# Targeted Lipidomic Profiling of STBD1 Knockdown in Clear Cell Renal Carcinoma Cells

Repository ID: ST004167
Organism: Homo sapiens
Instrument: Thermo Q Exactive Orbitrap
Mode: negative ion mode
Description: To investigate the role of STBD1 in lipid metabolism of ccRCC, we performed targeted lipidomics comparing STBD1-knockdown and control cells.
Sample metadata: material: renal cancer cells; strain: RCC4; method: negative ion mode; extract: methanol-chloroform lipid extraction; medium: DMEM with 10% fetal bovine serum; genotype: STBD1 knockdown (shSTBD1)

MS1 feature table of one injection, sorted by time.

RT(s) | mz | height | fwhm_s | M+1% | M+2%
518 | 824.4679 | 4.9e4 | 11 | - | -
518 | 493.2418 | 2.6e4 | 12 | - | -
520 | 1023.5434 | 8.7e4 | 8 | - | -
520 | 911.5672 | 7.0e4 | 7 | - | -
520 | 768.5544 | 6.6e4 | 10 | - | -
520 | 770.5349 | 5.1e4 | 8 | - | -
520 | 283.1916 | 4.4e4 | 13 | - | -
520 | 942.4686 | 3.7e4 | 6 | - | -
520 | 220.1466 | 2.4e4 | 11 | - | -
520 | 471.3326 | 2.2e4 | 13 | - | -
521 | 1076.6380 | 7.7e4 | 8 | 76 | -
521 | 1100.5255 | 6.1e4 | 8 | 46 | -
521 | 886.5328 | 5.9e4 | 8 | - | -
521 | 874.4841 | 5.8e4 | 8 | 52 | 30
521 | 1091.5278 | 5.2e4 | 7 | - | -
521 | 954.5195 | 4.9e4 | 6 | - | -
521 | 860.5813 | 4.3e4 | 10 | - | -
521 | 917.5383 | 3.8e4 | 10 | - | -
521 | 1587.1412 | 3.4e4 | 8 | - | -
521 | 327.2176 | 1.7e4 | 8 | - | -
523 | 1032.5382 | 1.3e5 | 10 | 42 | -
523 | 818.5449 | 1.3e5 | 10 | 56 | 46
523 | 843.5383 | 6.2e4 | 8 | - | -
523 | 943.5538 | 3.5e4 | 8 | - | -
524 | 850.4840 | 1.1e5 | 8 | - | -
524 | 822.4816 | 7.3e4 | 6 | - | -
524 | 661.5294 | 4.3e4 | 8 | - | -
524 | 247.1186 | 3.7e4 | 16 | - | -
524 | 221.8421 | 3.3e4 | 10 | - | -
524 | 1026.5210 | 3.3e4 | 7 | 69 | -
524 | 452.9230 | 3.1e4 | 13 | - | -
524 | 243.1962 | 3.1e4 | 13 | - | -
524 | 213.1492 | 3.0e4 | 11 | - | -
524 | 241.1444 | 2.7e4 | 12 | - | -
524 | 211.0972 | 2.5e4 | 10 | - | -
524 | 852.4889 | 2.4e4 | 8 | - | -
526 | 968.4841 | 1.2e5 | 7 | 50 | -
526 | 918.4708 | 4.8e4 | 10 | - | -
526 | 219.8450 | 3.9e4 | 10 | - | -
526 | 338.1976 | 3.4e4 | 15 | - | -
